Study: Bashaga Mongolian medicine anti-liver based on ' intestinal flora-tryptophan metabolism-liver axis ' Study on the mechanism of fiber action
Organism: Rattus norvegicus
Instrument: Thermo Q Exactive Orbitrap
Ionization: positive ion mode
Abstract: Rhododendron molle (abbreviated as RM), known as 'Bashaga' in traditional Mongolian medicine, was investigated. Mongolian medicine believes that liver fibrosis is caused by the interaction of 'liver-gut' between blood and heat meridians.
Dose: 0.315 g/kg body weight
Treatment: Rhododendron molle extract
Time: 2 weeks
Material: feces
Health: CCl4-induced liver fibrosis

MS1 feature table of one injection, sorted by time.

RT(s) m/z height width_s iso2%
213 153.9935 3.8e5 49 -
213 537.3900 3.4e5 9 -
213 199.0966 3.2e5 23 -
213 667.2969 3.2e5 8 -
213 267.1955 2.8e5 13 -
213 370.2221 2.7e5 9 -
213 459.3435 2.5e5 11 -
213 167.9820 2.5e5 30 -
213 297.2213 2.4e5 19 -
213 169.1224 2.3e5 13 -
213 429.2465 2.0e5 15 -
215 509.8858 1.9e6 11 -
215 611.3434 1.5e6 11 -
215 128.0498 1.4e6 9 -
215 147.1169 1.1e6 32 -
215 928.6648 6.8e5 6 -
215 256.1179 3.4e5 9 -
219 211.1329 2.4e6 11 -
219 179.1067 1.3e6 13 -
219 225.1122 9.7e5 23 -
219 249.1122 9.1e5 17 -
219 338.0684 8.8e5 9 -
219 209.1537 6.7e5 17 -
219 151.1119 6.4e5 28 -
219 470.2649 6.3e5 9 -
219 165.0911 5.9e5 47 -
219 429.1177 5.5e5 8 -
219 227.1642 5.1e5 9 -
219 379.3057 4.8e5 9 -
219 266.1388 4.7e5 9 -
219 191.0703 4.5e5 43 -
219 223.0965 4.3e5 15 -
219 265.1434 4.2e5 49 -
219 155.0703 4.2e5 25 -
219 163.1482 4.1e5 13 -
219 307.1651 3.7e5 23 -
221 203.1431 2.5e6 8 -
221 394.2798 2.5e6 11 -
221 267.1591 2.5e6 11 -
221 191.0815 2.3e6 8 -
221 221.1536 1.8e6 36 -
221 306.1369 1.5e6 8 -
221 119.0858 1.4e6 13 -
221 303.1703 1.3e6 15 -
221 145.1013 1.2e6 28 -
221 205.1588 1.2e6 8 -
221 346.2587 1.1e6 11 -
221 450.2958 1.1e6 13 -
221 231.1380 1.0e6 13 -
221 187.1483 1.0e6 19 -
221 249.0757 9.0e5 8 -
221 255.1590 7.7e5 13 -
221 158.1904 7.6e5 15 -
221 235.1329 7.2e5 43 -
221 275.0549 7.0e5 8 -
221 201.0547 5.8e5 8 -
221 390.2849 5.5e5 11 -
221 293.1857 5.4e5 17 -
221 435.2862 5.3e5 19 -
221 115.0757 5.2e5 8 -
221 161.0962 5.1e5 47 -
221 446.2968 5.0e5 28 -
221 137.0962 4.9e5 53 -
221 271.0962 4.6e5 13 -
221 371.1125 4.5e5 28 -
221 185.1326 4.3e5 19 -
221 271.1540 4.3e5 34 -
221 283.1543 4.3e5 21 -
221 177.0911 4.0e5 43 -
221 673.2862 3.9e5 17 -
221 117.0703 3.9e5 53 -
221 153.0911 3.8e5 56 -
221 111.9848 3.6e5 66 -
221 177.1639 3.5e5 21 -
221 285.1698 3.4e5 8 -
221 129.0701 2.9e5 34 -
221 143.0857 2.8e5 28 -
221 153.0110 2.2e5 36 -
223 175.0755 1.8e6 11 -
223 331.1176 1.2e6 15 -
223 463.3893 1.0e6 11 -
223 237.1485 8.8e5 36 -
223 625.3592 7.3e5 13 -
223 365.1956 6.5e5 17 -
223 361.1642 5.5e5 13 -
223 283.1904 3.4e5 26 -
223 319.1901 2.4e5 15 -
225 591.3175 1.8e6 13 -
225 299.1276 1.4e6 26 -
225 205.0860 1.2e6 13 -
225 253.1434 8.3e5 23 -
225 416.3371 7.2e5 8 -
225 133.0650 6.2e5 17 -
225 521.3948 5.8e5 21 -
225 347.1127 5.7e5 15 -
225 135.0806 5.7e5 53 -
225 409.2729 4.3e5 34 -
225 379.1746 4.0e5 11 -
225 116.1073 3.8e5 8 -
225 347.1852 3.5e5 15 -
225 479.2996 3.5e5 34 -
225 271.1695 2.6e5 17 -
225 145.0649 2.5e5 19 -
227 348.1443 2.3e6 8 -
227 291.1954 2.2e6 28 -
227 149.0599 2.2e6 15 -
227 385.0369 2.1e6 6 -
227 439.3169 2.1e6 13 -
227 208.0969 1.5e6 11 -
227 177.0548 1.5e6 11 -
227 327.2317 1.2e6 11 -
227 313.2372 1.1e6 13 -
227 426.0635 1.1e6 6 -
227 345.2424 1.0e6 11 -
227 351.2165 1.0e6 56 -
227 331.2479 9.9e5 13 -
227 229.1435 9.8e5 11 -
227 168.1020 8.6e5 11 -
227 317.2111 7.9e5 39 -
227 279.1590 7.2e5 62 -
227 383.2045 7.1e5 15 -
227 503.4208 7.0e5 8 -
227 389.1596 6.9e5 8 -
227 349.2585 6.8e5 13 -
227 289.1798 6.7e5 19 -
227 195.0653 6.7e5 13 -
227 325.2009 6.3e5 30 -
227 339.1917 6.2e5 8 -
227 371.2417 6.1e5 15 -
227 281.1748 6.1e5 38 -
227 432.2963 5.9e5 8 -
227 448.2802 5.7e5 8 -
227 335.1852 5.3e5 11 -
227 175.1119 5.1e5 47 -
227 385.2205 5.1e5 23 -
227 297.1692 4.8e5 36 -
227 223.1329 4.8e5 34 -
227 465.3211 4.8e5 73 -
227 384.2377 4.6e5 15 -
227 121.0651 4.4e5 43 -
227 399.1459 4.3e5 8 -
227 153.0547 4.2e5 26 -
227 359.1128 4.0e5 11 -
227 195.1017 4.0e5 36 -
227 107.0496 3.8e5 26 -
227 385.1275 3.5e5 15 -
227 281.1383 3.4e5 13 -
227 425.2149 3.3e5 26 -
227 155.1068 3.1e5 51 -
227 293.1382 3.1e5 30 -
227 267.0428 3.0e5 11 -
227 425.2676 2.8e5 47 -
227 341.1953 2.7e5 36 -
227 169.0862 2.4e5 19 -
227 299.2369 2.4e5 8 -
227 131.0493 2.3e5 15 -
229 179.0704 2.5e6 11 -
229 341.1019 1.4e6 19 -
229 123.0443 1.1e6 13 -
229 197.0810 1.1e6 13 -
229 207.1017 9.9e5 19 -
229 151.0755 9.6e5 11 -
229 181.0859 7.7e5 62 -
229 273.1677 6.6e5 11 -
229 627.3381 6.4e5 26 -
229 263.1641 6.4e5 36 -
229 413.2513 5.8e5 32 -
229 436.2688 5.6e5 8 -
229 233.1172 5.4e5 26 -
229 530.3145 5.3e5 11 -
229 331.1902 5.1e5 54 -
229 355.2478 4.8e5 23 -
229 165.1276 4.4e5 23 -
229 233.0810 4.3e5 32 -
229 123.0807 4.2e5 36 -
229 205.1224 4.1e5 49 -
229 427.2309 4.0e5 23 -
229 341.1387 3.9e5 8 -
229 241.1434 3.7e5 23 -
229 261.1485 3.7e5 32 -
229 215.1432 3.7e5 17 -
229 259.1329 3.5e5 24 -
229 311.1854 3.5e5 11 -
229 459.2732 3.4e5 21 -
229 595.2672 3.2e5 15 -
229 293.1746 3.1e5 47 -
229 301.1071 2.6e5 13 -
229 203.0702 2.3e5 17 -
232 137.0598 2.6e6 32 -
232 369.2255 1.8e6 17 -
232 345.1335 9.4e5 11 -
232 251.1279 8.9e5 13 -
232 347.2427 8.6e5 13 -
232 329.2321 7.6e5 17 -
232 476.2995 6.4e5 11 -
232 161.0597 4.4e5 39 -
232 217.1224 4.0e5 45 -
232 247.1330 3.8e5 49 -
232 312.2249 3.7e5 8 -
232 376.2118 3.4e5 8 -
234 237.1849 1.8e6 11 -
234 474.2600 1.4e6 9 -
234 494.3101 1.2e6 13 -
234 905.3931 1.0e6 15 -
234 451.1600 9.7e5 11 -
234 883.4114 9.5e5 19 -
234 319.2266 8.5e5 30 -
234 265.1798 6.6e5 34 -
234 445.0579 6.6e5 9 -
234 461.2989 4.8e5 13 -
234 125.0963 4.0e5 34 -
234 549.1752 3.4e5 9 -
236 321.1808 2.3e6 11 -
236 421.1491 1.7e6 15 -
236 441.2018 1.6e6 9 -
236 299.0914 1.4e6 9 -
236 349.2373 1.3e6 26 -
236 443.1312 1.1e6 11 -
236 197.1173 9.1e5 11 -
236 221.0809 4.9e5 43 -
236 466.3274 3.8e5 9 -
238 517.3291 1.2e6 15 -
238 211.0965 1.0e6 17 -
238 421.3064 9.7e5 28 -
238 419.2910 8.7e5 22 -
238 225.0757 8.1e5 28 -
238 251.2005 7.3e5 13 -
238 209.0809 7.0e5 60 -
238 359.2693 6.8e5 11 -
238 239.0549 6.4e5 13 -
238 653.3062 5.5e5 11 -
238 323.1850 4.9e5 45 -
238 387.1438 4.0e5 47 -
238 403.1387 3.9e5 21 -
238 375.2161 3.5e5 69 -
238 367.2264 2.8e5 22 -
238 168.0737 2.4e5 15 -
240 480.3172 1.7e6 11 -
240 163.0754 1.6e6 30 -
240 639.2906 1.6e6 11 -
240 403.3531 1.2e6 15 -
240 567.1862 1.2e6 11 -
240 367.2099 1.1e6 36 -
240 327.1591 1.1e6 9 -
240 219.1380 1.0e6 39 -
240 661.2722 9.9e5 11 -
240 327.2167 8.8e5 43 -
240 467.2759 8.7e5 17 -
240 411.2356 7.6e5 36 -
240 323.2579 5.7e5 32 -
240 326.1960 5.3e5 45 -
240 263.1279 5.0e5 19 -
240 325.2736 5.0e5 11 -
240 430.2253 4.8e5 9 -
240 391.2097 4.6e5 56 -
240 343.1178 3.9e5 26 -
240 433.2200 3.4e5 15 -
240 297.2212 3.0e5 36 -
240 435.1649 2.9e5 17 -
240 407.2047 2.7e5 15 -
240 488.3077 2.4e5 11 -
240 150.0267 2.2e5 13 -
242 463.3893 2.5e6 9 -
242 635.3069 2.5e6 11 -
242 363.1801 2.3e6 11 -
242 222.1125 2.2e6 13 -
242 602.2229 1.9e6 11 -
242 432.2414 1.5e6 15 -
242 267.1379 1.1e6 9 -
242 207.0652 9.8e5 52 -
242 423.2747 8.7e5 28 -
242 607.3121 7.8e5 9 -
242 657.2888 6.8e5 9 -
242 585.1970 6.5e5 11 -
242 239.1276 6.2e5 11 -
242 275.1640 5.3e5 11 -
242 315.1953 5.1e5 51 -
242 221.1172 4.7e5 30 -
242 357.1348 4.6e5 24 -
242 458.3339 4.5e5 15 -
242 321.1693 4.4e5 34 -
242 109.1016 4.3e5 138 -
242 393.2259 3.9e5 67 -
242 405.1544 3.0e5 13 -
242 565.3703 2.9e5 13 -
242 201.1275 2.6e5 32 -
242 307.2629 2.6e5 11 -
242 321.2061 2.6e5 45 -
242 343.2265 2.5e5 34 -
245 442.2095 1.8e6 19 -
245 414.3065 1.7e6 11 -
245 193.0861 1.4e6 34 -
245 335.2215 1.3e6 43 -
245 353.2321 1.2e6 26 -
245 351.2316 8.9e5 19 -
245 339.2529 8.0e5 45 -
245 463.3047 7.8e5 60 -
245 457.2949 7.5e5 78 -
245 884.4148 5.3e5 17 -
245 427.2046 5.2e5 11 -
245 303.2317 5.2e5 69 -
245 203.1066 4.6e5 9 -
245 305.2474 4.5e5 47 -
245 419.1698 4.1e5 26 -
245 399.2722 4.0e5 32 -
245 433.2580 3.6e5 22 -
245 370.2457 3.2e5 54 -
245 401.2323 3.2e5 19 -
245 486.3299 3.1e5 9 -
245 489.2845 2.9e5 11 -
245 339.1795 2.8e5 36 -
247 167.0704 2.3e6 36 -
247 130.0653 1.9e6 9 -
247 403.2478 1.4e6 34 -
247 252.1230 7.6e5 22 -
247 385.2373 7.5e5 47 -
247 375.1803 4.5e5 17 -
247 303.1954 4.3e5 49 -
247 357.2425 4.2e5 36 -
247 114.0737 3.8e5 22 -
247 406.3793 3.8e5 9 -
247 315.1224 3.7e5 17 -
247 477.2834 3.5e5 41 -
247 491.3000 3.5e5 49 -
247 405.1897 3.4e5 13 -
247 375.2528 3.2e5 28 -
247 261.1849 2.7e5 32 -
249 365.2320 9.8e5 13 -
249 359.2578 9.1e5 17 -
249 349.2008 9.0e5 39 -
249 675.3046 7.9e5 9 -
249 139.1117 7.9e5 13 -
249 443.2792 7.0e5 47 -
249 271.2054 6.5e5 17 -
249 285.1848 5.9e5 24 -
249 477.3208 5.3e5 34 -
249 371.1486 5.0e5 22 -
249 425.2509 4.6e5 13 -
249 459.1628 4.0e5 9 -
249 235.0963 3.9e5 32 -
249 269.1899 3.7e5 43 -
249 419.2423 3.6e5 45 -
251 483.3104 2.5e6 9 -
251 429.2999 2.1e6 39 -
251 351.2527 1.8e6 11 -
251 369.2422 1.3e6 43 -
251 190.0500 1.2e6 9 -
251 239.1641 9.0e5 19 -
251 341.2473 8.4e5 17 -
251 423.3247 8.0e5 11 -
251 404.2517 7.7e5 21 -
251 470.3346 7.0e5 24 -
251 423.2891 5.9e5 22 -
251 435.2885 5.0e5 9 -
251 879.3799 4.2e5 9 -
251 409.2200 4.2e5 73 -
251 305.1749 4.1e5 58 -
251 549.3759 4.0e5 50 -
251 505.3520 4.0e5 58 -
251 498.3246 3.3e5 13 -
253 546.2709 2.1e6 11 -
253 373.3056 1.4e6 13 -
253 568.2521 1.3e6 9 -
253 321.2422 9.6e5 52 -
253 449.3259 7.0e5 41 -
255 305.1856 2.3e6 11 -
255 613.3589 1.9e6 15 -
255 293.1857 5.3e5 24 -
255 212.1278 4.7e5 15 -
255 484.2438 4.5e5 11 -
255 341.2687 4.4e5 34 -
255 454.3030 4.3e5 52 -
255 500.3578 4.1e5 32 -
255 385.1276 4.0e5 9 -
255 471.2741 4.0e5 34 -
255 317.2473 4.0e5 15 -
257 408.3945 2.4e6 9 -
257 442.3161 2.4e6 9 -
257 295.2266 1.5e6 62 -
257 445.2946 1.2e6 60 -
257 357.3108 1.1e6 11 -
257 384.2376 8.0e5 17 -
257 299.2367 6.8e5 21 -
257 335.2367 6.6e5 15 -
260 369.2251 2.3e6 11 -
260 275.2004 2.2e6 13 -
260 333.2059 1.3e6 47 -
260 427.2839 1.0e6 71 -
260 401.1610 9.5e5 8 -
260 287.2005 9.4e5 17 -
260 329.2319 7.8e5 8 -
260 401.2682 7.6e5 19 -
260 414.3207 6.6e5 11 -
260 461.2888 6.2e5 41 -
260 411.2588 5.5e5 11 -
260 397.2563 4.8e5 34 -
260 359.2215 4.5e5 24 -
260 457.2564 4.5e5 11 -
260 359.2693 4.4e5 11 -
260 448.3143 4.2e5 39 -
